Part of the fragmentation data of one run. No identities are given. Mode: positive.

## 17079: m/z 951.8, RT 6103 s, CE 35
mz|Intensity
283.5|2
308.8|1
360.8|2
411.1|2
430.9|11
449.3|11
461.2|1
515.7|2
517.3|5
646.8|1
697.6|3
699.0|4
701.5|12
703.0|2
741.2|2
744.6|1
758.4|1
769.2|1
821.6|2
863.4|2
908.1|1
922.7|2
933.3|3
934.0|2
935.8|100
950.2|2
951.8|4

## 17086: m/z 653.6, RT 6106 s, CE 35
mz|Intensity
187.0|9
190.9|11
200.9|19
204.9|9
215.0|7
229.2|12
233.0|8
333.3|12
341.3|11
355.3|24
356.2|8
369.3|20
371.4|10
383.2|100
384.4|32
389.2|21
390.4|7
401.2|32
402.2|9
406.9|15
422.1|8
440.5|9
587.6|8
591.3|8
600.1|8
605.2|12
635.9|47
636.7|37

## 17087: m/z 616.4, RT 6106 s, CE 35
mz|Intensity
195.1|7
205.4|7
220.0|7
221.0|11
223.1|6
285.7|8
301.3|7
307.3|10
308.4|15
309.5|34
333.4|7
335.4|24
341.2|13
353.2|9
357.1|10
362.8|13
364.2|6
389.3|7
416.6|6
433.3|8
444.4|7
530.7|6
556.7|7
573.3|11
580.5|10
597.7|21
598.4|100
599.3|11

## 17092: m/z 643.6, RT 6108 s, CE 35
mz|Intensity
192.9|3
223.0|3
235.0|3
307.4|3
308.5|10
309.5|4
334.4|6
335.4|100
336.4|45
356.2|3
371.1|4
391.3|3
409.4|3
429.0|3
488.8|5
503.0|2
513.6|2
519.9|2
527.3|3
555.3|4
573.7|3
597.6|12
599.3|4
601.6|3
607.3|2
611.4|3
625.3|31
626.1|9

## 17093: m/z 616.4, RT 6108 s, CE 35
mz|Intensity
209.2|11
210.6|11
221.2|9
222.2|13
237.2|9
253.3|9
288.5|11
307.2|20
309.3|51
313.3|10
327.2|15
335.4|71
351.2|15
365.5|11
377.1|10
390.7|11
391.7|11
413.4|11
427.3|9
446.4|9
454.5|17
484.3|9
558.6|14
567.4|10
579.9|17
580.9|15
597.8|46
598.5|100

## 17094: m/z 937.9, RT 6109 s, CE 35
mz|Intensity
336.7|20
415.1|21
417.2|93
431.1|100
433.0|49
435.2|16
449.0|27
451.1|13
525.2|13
582.8|11
585.8|23
595.6|9
622.3|12
625.6|13
667.6|11
683.7|20
686.0|21
710.4|14
712.2|17
741.5|10
749.2|14
777.3|26
856.9|11
884.5|16
899.7|15
919.9|87
920.8|22
937.7|83

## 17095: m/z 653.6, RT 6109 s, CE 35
mz|Intensity
190.9|9
201.1|20
202.0|9
205.0|8
215.0|16
219.0|9
229.2|13
233.1|13
323.2|8
327.2|9
333.3|15
334.2|7
341.4|9
355.2|15
356.3|11
369.4|9
370.3|12
371.3|9
383.3|100
384.3|54
389.0|18
400.6|9
401.3|25
402.2|15
604.5|8
635.6|20
636.4|63
637.2|20

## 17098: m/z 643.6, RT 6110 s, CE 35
mz|Intensity
196.9|2
225.1|2
283.2|2
301.1|3
308.4|12
309.4|2
320.2|2
335.3|100
336.4|30
337.4|2
338.3|2
347.2|2
352.2|2
355.0|2
361.1|2
393.0|3
516.2|3
541.8|3
552.2|3
552.9|2
594.3|3
597.8|4
600.6|3
606.9|6
609.1|3
615.7|2
625.4|23
626.3|4

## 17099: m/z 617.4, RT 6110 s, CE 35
mz|Intensity
173.3|5
226.0|10
232.1|5
235.1|5
259.0|7
270.0|8
308.7|12
309.4|11
310.4|10
335.4|7
336.3|10
346.1|6
352.4|10
374.1|6
385.9|5
414.6|5
430.3|6
445.6|6
446.7|6
460.2|5
461.5|10
538.5|12
551.4|7
568.4|6
599.7|31
600.4|100
601.1|10
609.7|5

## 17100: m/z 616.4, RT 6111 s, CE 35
mz|Intensity
221.1|15
271.2|13
275.2|14
285.2|14
297.2|14
307.8|22
308.5|15
309.4|51
320.5|14
327.4|22
334.4|15
335.5|85
348.1|13
351.4|17
363.0|16
389.6|14
415.5|21
430.3|20
443.4|13
446.4|13
461.4|20
524.7|12
557.4|20
558.4|13
580.5|30
597.4|38
598.2|100
598.8|62

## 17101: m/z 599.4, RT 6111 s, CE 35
mz|Intensity
184.0|8
188.1|7
208.1|7
221.1|8
247.2|9
293.1|7
299.4|6
300.3|7
319.2|7
365.4|8
367.1|6
390.8|6
392.2|12
402.4|11
430.4|9
431.3|11
433.4|14
447.5|9
455.6|8
482.4|11
495.2|16
509.4|16
513.2|7
514.3|6
543.5|10
565.3|10
570.0|7
583.3|100

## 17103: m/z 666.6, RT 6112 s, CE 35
mz|Intensity
243.2|3
254.5|4
279.3|5
286.9|10
313.1|4
337.4|9
339.2|3
369.3|4
371.2|5
389.4|4
399.5|3
407.1|4
411.3|5
423.4|4
469.4|4
475.0|4
491.6|4
521.5|3
535.1|14
551.1|6
589.5|4
597.3|4
621.3|12
632.1|4
633.1|9
635.5|5
636.3|6
649.4|100

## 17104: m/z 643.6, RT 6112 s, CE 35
mz|Intensity
235.1|1
281.9|2
283.2|1
292.6|2
295.0|2
307.4|3
308.2|8
309.5|2
315.1|2
333.8|5
335.4|100
336.4|40
337.5|2
350.9|2
391.2|2
409.2|1
411.3|1
417.3|1
441.4|2
557.3|2
569.5|2
578.4|2
594.0|3
597.7|5
607.8|5
611.5|2
625.4|15
626.3|3

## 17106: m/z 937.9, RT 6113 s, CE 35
mz|Intensity
349.1|14
373.0|9
417.2|100
431.2|25
433.4|12
434.7|7
435.4|14
447.2|17
449.0|12
458.2|19
506.7|9
575.7|12
625.7|9
669.4|14
681.9|8
685.6|34
761.5|8
797.1|17
838.6|8
848.7|8
849.8|18
878.8|26
888.4|7
891.8|10
901.8|18
919.6|23
920.7|10
937.6|43

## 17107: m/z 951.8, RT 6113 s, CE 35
mz|Intensity
420.1|1
431.1|16
433.2|3
449.3|6
465.4|1
561.4|2
565.5|2
633.6|2
675.1|1
683.8|3
701.2|8
737.9|2
741.8|5
755.3|1
776.0|3
793.4|3
800.4|1
821.5|2
844.2|1
858.1|1
891.9|2
893.0|2
906.5|2
915.7|3
919.2|1
933.1|2
935.8|100
951.6|13

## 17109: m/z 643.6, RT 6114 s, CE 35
mz|Intensity
195.2|13
204.2|8
233.3|10
270.6|5
308.6|9
329.4|9
335.4|100
336.4|60
337.4|26
357.2|6
371.1|7
379.3|5
398.0|5
407.2|8
417.4|7
469.3|18
477.5|7
499.6|6
501.4|5
523.4|9
528.3|5
572.5|6
574.2|9
595.5|32
607.1|7
608.6|9
626.5|82
627.5|22

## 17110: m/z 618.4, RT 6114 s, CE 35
mz|Intensity
189.1|10
263.1|9
281.0|10
295.2|11
299.3|10
301.3|8
304.3|8
305.2|9
309.5|24
310.3|24
311.2|11
335.5|12
336.5|15
337.4|12
352.5|14
363.5|10
396.5|15
432.4|10
465.1|14
511.4|9
522.7|8
538.5|24
582.4|10
588.0|8
590.6|12
599.8|30
600.5|100
601.2|10

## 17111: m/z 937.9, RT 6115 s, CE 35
mz|Intensity
353.1|8
415.6|6
417.2|100
423.3|7
430.8|10
431.4|8
433.3|16
457.8|16
617.4|8
625.5|7
628.7|9
637.6|10
639.7|13
684.3|8
685.7|21
717.3|6
724.3|16
816.1|7
833.4|12
849.8|8
863.7|6
877.6|11
887.5|6
894.7|12
898.7|6
920.2|22
921.0|9
937.5|40

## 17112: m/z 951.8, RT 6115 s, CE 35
mz|Intensity
310.7|5
327.4|3
431.0|22
432.1|10
433.3|6
447.2|7
450.3|5
450.9|10
462.4|3
508.1|3
515.6|5
632.2|3
669.8|3
684.4|5
694.4|3
697.5|4
698.3|10
698.9|3
701.4|4
702.2|4
741.8|3
788.7|4
835.3|3
851.9|3
868.4|3
935.0|5
935.9|91
936.8|100

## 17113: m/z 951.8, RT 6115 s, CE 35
mz|Intensity
324.2|14
372.3|4
385.2|3
431.1|9
432.2|5
433.2|11
448.2|4
455.9|6
501.5|3
508.0|6
519.3|6
563.8|6
683.3|6
687.0|10
699.2|13
699.9|3
703.5|12
728.5|4
745.4|4
768.9|4
845.3|8
879.5|7
888.4|5
907.3|3
909.6|6
935.5|18
936.9|57
937.8|100

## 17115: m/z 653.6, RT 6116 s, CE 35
mz|Intensity
187.1|10
201.1|22
205.0|13
214.9|21
219.1|9
229.1|8
233.0|8
271.0|6
327.1|11
331.0|5
333.1|14
341.4|14
355.3|8
369.3|8
371.3|7
383.2|100
387.3|6
389.4|19
397.5|5
400.7|9
401.4|22
406.9|13
439.2|10
443.2|8
599.4|9
621.4|8
634.6|25
635.6|86

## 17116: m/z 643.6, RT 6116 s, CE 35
mz|Intensity
267.2|6
270.7|4
286.2|5
309.6|5
311.4|5
313.2|7
335.3|57
336.5|100
337.4|28
349.6|4
357.1|7
397.2|6
438.8|10
492.7|5
537.2|5
560.7|4
565.3|4
573.8|4
577.4|6
581.2|5
595.1|5
598.9|6
601.9|5
608.5|12
609.6|4
626.4|44
627.5|18
628.4|4

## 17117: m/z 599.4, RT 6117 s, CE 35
mz|Intensity
171.8|7
197.2|7
208.2|6
223.3|6
235.2|8
261.1|7
263.4|11
285.3|6
300.6|13
303.4|6
319.3|8
354.5|7
363.5|6
390.5|10
401.4|6
431.2|9
432.4|7
433.4|18
445.3|6
447.3|6
461.2|9
509.2|8
533.8|6
541.6|9
565.6|6
573.7|8
583.5|100
584.4|6

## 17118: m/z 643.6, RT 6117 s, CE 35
mz|Intensity
220.9|4
258.4|6
269.0|5
301.2|4
309.6|14
317.2|6
335.6|32
336.6|17
337.5|10
380.3|5
389.3|6
391.1|6
393.4|6
445.6|9
496.2|4
509.6|5
510.4|7
541.2|4
543.3|5
549.5|7
560.2|6
575.0|5
587.2|5
588.3|6
596.4|5
609.6|34
627.4|100
628.3|8

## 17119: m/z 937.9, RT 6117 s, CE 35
mz|Intensity
354.8|3
362.4|4
381.4|5
407.5|7
417.1|100
418.2|20
429.4|7
431.0|47
432.2|19
433.3|7
435.0|12
435.7|5
436.3|5
449.2|8
472.4|8
473.4|5
520.4|4
528.2|4
575.1|4
682.7|4
685.4|10
686.0|4
728.7|4
765.4|8
890.3|7
892.3|5
903.3|12
921.2|14

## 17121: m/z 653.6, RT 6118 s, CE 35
mz|Intensity
187.0|6
190.7|6
201.1|8
204.9|7
215.0|10
219.1|12
229.0|8
233.0|5
243.1|6
271.0|6
317.1|6
327.2|5
331.2|7
333.3|19
341.2|6
350.9|6
355.2|12
369.4|10
370.9|6
383.3|100
389.3|24
401.3|28
407.1|14
439.5|5
599.5|9
635.1|60
635.8|50
636.7|7

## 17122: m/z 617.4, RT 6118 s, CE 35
mz|Intensity
195.7|5
221.2|5
223.4|4
226.0|3
237.4|8
259.2|6
273.1|4
307.4|4
309.5|35
319.1|5
334.9|4
335.5|29
336.4|6
339.1|4
369.6|3
397.3|4
418.1|4
419.0|4
429.5|10
446.3|4
471.2|5
522.1|5
525.3|4
543.5|4
575.7|3
581.3|11
599.3|100
600.1|6

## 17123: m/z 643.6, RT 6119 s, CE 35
mz|Intensity
308.2|7
309.3|5
335.4|65
336.4|100
337.5|12
344.1|4
367.3|4
389.2|4
393.5|5
406.5|7
426.3|5
482.4|7
493.2|8
523.3|4
526.3|4
530.3|3
535.4|5
542.2|3
577.2|6
585.8|10
586.8|4
594.7|3
598.6|6
599.5|10
609.1|3
613.2|5
626.3|24
627.2|23

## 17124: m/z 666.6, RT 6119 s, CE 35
mz|Intensity
214.3|11
226.3|22
242.2|13
280.1|11
283.1|33
288.4|23
310.3|46
311.3|18
347.5|12
369.4|10
372.3|12
381.1|16
408.8|16
446.3|15
459.4|12
473.9|15
568.6|16
587.4|15
601.5|54
610.1|11
619.4|33
622.6|71
632.4|13
633.1|17
637.0|21
640.8|23
649.9|15
650.7|100

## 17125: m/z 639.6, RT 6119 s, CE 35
mz|Intensity
191.1|4
205.0|6
234.7|4
249.2|10
287.3|3
333.5|4
341.2|3
359.4|4
369.2|17
371.3|29
372.5|4
373.2|9
387.2|10
389.2|60
406.5|18
407.1|31
459.5|3
468.1|3
511.4|3
533.5|11
547.4|5
581.4|49
595.3|3
603.3|10
603.9|3
611.6|58
621.4|100
622.5|9

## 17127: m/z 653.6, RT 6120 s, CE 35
mz|Intensity
191.0|13
201.0|13
203.3|7
205.0|8
215.0|16
219.0|6
247.2|7
249.3|6
271.0|8
299.2|9
319.2|8
331.2|7
332.9|6
355.3|22
369.3|22
371.2|16
373.3|6
383.4|100
389.3|18
401.2|22
406.8|14
579.4|6
597.4|9
603.3|6
610.6|6
634.8|54
635.5|63
653.6|6

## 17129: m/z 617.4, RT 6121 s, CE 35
mz|Intensity
211.1|4
282.4|5
283.4|7
291.2|7
294.6|5
307.7|12
308.6|10
309.4|26
310.2|8
311.1|5
335.4|24
336.4|5
345.2|10
349.4|4
377.4|5
400.6|4
425.5|4
431.0|6
448.9|4
524.9|7
539.6|4
559.4|3
570.7|3
571.7|5
579.6|4
581.4|11
596.2|3
599.2|100

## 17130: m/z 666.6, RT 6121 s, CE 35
mz|Intensity
262.8|16
266.2|15
310.3|44
311.3|35
336.7|23
368.4|13
390.2|18
398.1|25
406.8|21
434.8|11
478.3|14
490.1|15
503.8|13
561.0|14
577.3|15
587.3|26
591.8|13
605.4|17
618.8|30
619.7|35
622.3|31
622.9|32
625.2|13
633.2|43
640.5|23
650.0|84
650.8|100
651.7|20

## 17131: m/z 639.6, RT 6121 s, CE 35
mz|Intensity
187.0|5
205.1|4
231.4|4
249.2|6
333.6|3
341.1|4
353.6|3
369.2|18
371.0|24
373.2|9
387.3|11
388.6|8
389.3|50
406.2|3
406.9|30
430.2|3
475.3|4
489.3|5
533.4|5
547.4|7
581.5|30
589.2|3
593.2|3
603.5|3
608.8|5
611.6|41
621.4|100
622.4|3

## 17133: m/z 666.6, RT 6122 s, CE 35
mz|Intensity
283.2|26
310.3|10
325.5|13
329.0|9
389.0|28
390.2|19
407.7|18
416.4|10
463.4|14
491.1|11
501.8|10
534.3|13
535.6|16
536.4|22
578.5|11
583.5|17
587.0|17
591.3|11
605.2|12
607.8|12
619.4|35
622.8|57
624.6|10
626.2|30
633.7|11
637.2|11
650.3|100
651.0|67

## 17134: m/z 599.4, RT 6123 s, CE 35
mz|Intensity
209.2|10
221.2|18
223.3|13
261.1|12
287.3|11
299.2|11
311.3|8
317.2|8
323.3|13
351.3|12
389.2|9
390.5|11
401.4|11
429.4|26
431.4|33
444.4|8
493.3|34
499.4|10
507.3|19
514.6|11
523.3|14
525.1|12
549.2|10
557.5|21
563.5|8
580.6|17
581.4|100
582.1|10

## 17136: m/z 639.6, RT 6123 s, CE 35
mz|Intensity
201.1|4
219.0|4
229.1|3
275.2|3
287.3|3
311.3|4
325.3|3
333.5|4
335.3|7
341.1|3
348.3|3
369.3|17
371.3|28
373.3|7
386.9|8
387.7|6
389.2|93
406.3|15
406.9|36
533.4|14
563.2|3
581.5|30
590.6|4
603.3|4
607.1|3
611.5|44
620.8|15
621.6|100

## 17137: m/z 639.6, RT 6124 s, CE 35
mz|Intensity
219.1|4
247.3|4
265.2|10
282.3|100
283.3|5
333.5|24
335.4|12
369.3|6
370.2|8
371.3|17
372.4|14
373.2|6
387.2|10
388.3|5
389.3|23
390.2|23
406.8|18
407.8|6
431.1|4
573.4|7
582.4|10
591.2|8
594.6|92
611.3|16
612.5|14
621.5|39
622.5|45
623.5|4

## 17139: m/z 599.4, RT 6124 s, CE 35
mz|Intensity
209.1|8
221.1|18
247.2|9
259.1|8
261.0|9
275.2|8
285.3|10
293.1|8
299.3|20
311.2|18
363.1|10
364.3|8
377.3|9
387.5|9
391.4|9
401.0|12
413.4|8
417.3|8
429.2|30
431.3|22
493.3|23
495.5|7
499.4|9
507.4|18
525.5|9
563.4|18
570.6|7
581.3|100

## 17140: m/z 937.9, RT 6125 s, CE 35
mz|Intensity
283.3|12
373.1|7
417.2|100
418.3|25
429.3|10
431.1|38
432.2|20
433.3|6
435.0|22
436.2|5
447.1|7
449.2|5
459.1|5
502.8|5
561.1|4
665.8|8
669.4|10
670.2|8
685.7|25
686.5|4
779.3|7
804.9|8
808.6|6
838.8|4
863.6|6
892.6|4
921.1|16
922.6|14

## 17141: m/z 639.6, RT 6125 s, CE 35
mz|Intensity
203.0|5
247.2|5
249.2|11
265.2|6
282.3|100
333.4|48
335.4|7
369.3|7
371.3|20
372.3|13
387.4|9
388.5|5
389.2|20
390.3|32
406.7|12
407.8|21
491.3|4
545.3|6
582.4|6
591.2|13
594.6|98
604.5|4
609.1|6
611.5|20
612.6|24
621.4|34
622.5|67
623.3|9

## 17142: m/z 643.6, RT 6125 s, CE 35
mz|Intensity
255.4|12
285.1|9
309.5|12
313.1|12
328.4|9
335.4|12
336.6|34
337.3|17
349.5|12
351.2|14
372.3|13
399.4|9
406.4|16
424.7|10
427.2|15
457.3|12
459.1|9
504.5|13
518.4|12
557.7|11
574.7|12
585.6|18
599.6|13
610.1|21
613.6|9
617.6|12
627.4|100
628.3|41

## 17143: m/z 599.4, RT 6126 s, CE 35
mz|Intensity
178.2|5
195.3|6
221.2|8
225.1|5
226.1|7
232.6|8
273.3|5
274.3|7
291.4|5
335.1|5
375.3|7
377.3|6
383.4|5
415.2|12
461.2|9
477.4|5
495.5|12
499.7|6
507.6|5
509.3|13
541.4|8
543.7|8
545.0|6
555.5|6
565.6|10
582.7|13
583.4|100
584.2|11

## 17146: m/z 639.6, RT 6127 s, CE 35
mz|Intensity
247.2|14
249.5|6
282.3|86
283.3|6
333.3|23
369.1|12
370.1|6
371.3|17
372.5|10
387.3|6
388.7|11
389.3|23
390.2|20
406.6|20
408.0|15
534.1|6
554.8|5
564.3|7
569.5|7
582.4|11
594.7|100
604.9|5
609.1|8
611.6|19
612.7|21
621.4|13
622.5|58
623.5|9

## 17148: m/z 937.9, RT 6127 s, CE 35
mz|Intensity
281.4|15
298.9|8
332.7|7
341.1|8
347.2|12
417.1|100
418.5|8
429.2|8
430.9|51
432.1|40
435.3|15
449.3|10
453.3|7
457.8|10
467.4|8
473.1|8
555.5|8
579.0|9
614.8|9
667.4|7
685.3|21
686.7|9
694.2|12
767.1|8
785.2|8
892.8|10
920.5|10
937.9|12

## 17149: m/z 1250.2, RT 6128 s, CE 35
mz|Intensity
491.2|2
729.4|3
743.4|13
744.6|1
745.5|2
981.6|23
982.8|1
995.6|48
996.6|1
997.4|1
999.8|1
1011.4|1
1013.4|6
1014.3|3
1035.9|2
1223.2|1
1233.2|11
1233.9|100
1235.0|1

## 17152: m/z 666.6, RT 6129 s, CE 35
mz|Intensity
232.3|10
287.1|10
309.2|18
351.5|12
355.5|9
358.9|10
371.2|11
399.3|14
419.2|14
420.3|9
459.1|10
460.5|14
498.5|16
540.9|12
571.0|9
590.7|10
592.4|12
599.4|34
609.6|27
615.6|10
616.5|13
617.4|45
623.3|13
634.5|76
635.4|9
647.6|47
648.6|100
649.6|28

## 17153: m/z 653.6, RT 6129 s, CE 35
mz|Intensity
186.9|9
201.1|15
205.1|12
215.1|18
219.1|17
229.1|10
232.9|11
243.1|8
303.3|10
333.3|21
334.2|7
341.1|13
350.9|10
355.2|25
359.1|8
369.2|15
371.5|11
383.2|100
384.4|25
389.3|21
401.3|22
402.3|9
406.9|14
419.1|8
591.5|7
599.9|8
635.7|25
636.8|51

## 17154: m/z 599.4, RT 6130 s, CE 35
mz|Intensity
205.3|9
209.2|14
221.2|25
261.2|17
281.3|8
293.2|10
305.3|8
308.1|11
309.6|9
311.0|8
352.2|9
392.4|8
432.3|27
442.7|10
445.0|21
446.0|13
474.5|9
477.4|10
485.4|9
494.4|11
508.4|12
536.1|12
551.2|8
558.5|10
564.4|24
567.8|9
582.4|100
583.8|10

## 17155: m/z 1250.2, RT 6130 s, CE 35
mz|Intensity
405.3|2
477.3|1
525.5|1
729.2|3
743.4|14
746.0|2
981.0|4
981.7|19
995.6|56
996.7|3
997.8|2
1013.5|6
1021.8|1
1035.4|3
1233.1|4
1233.8|100
1234.9|6

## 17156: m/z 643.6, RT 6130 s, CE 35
mz|Intensity
287.2|16
309.0|19
335.5|31
336.5|16
337.5|58
367.1|16
390.0|13
401.1|14
431.6|25
443.3|19
445.3|16
448.1|20
485.4|17
489.6|15
517.8|13
531.3|14
551.3|15
556.9|16
564.0|23
568.4|13
583.6|12
587.6|17
601.6|14
604.4|25
618.4|12
627.3|100
628.2|23
628.8|11

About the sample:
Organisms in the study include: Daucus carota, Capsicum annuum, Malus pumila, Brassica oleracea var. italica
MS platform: LTQ-FT (Thermo Fisher Scientific)
Sample: organism: Capsicum annuum; isolate: KDRI2022_SE62_KP009; tissue: fruit
Study: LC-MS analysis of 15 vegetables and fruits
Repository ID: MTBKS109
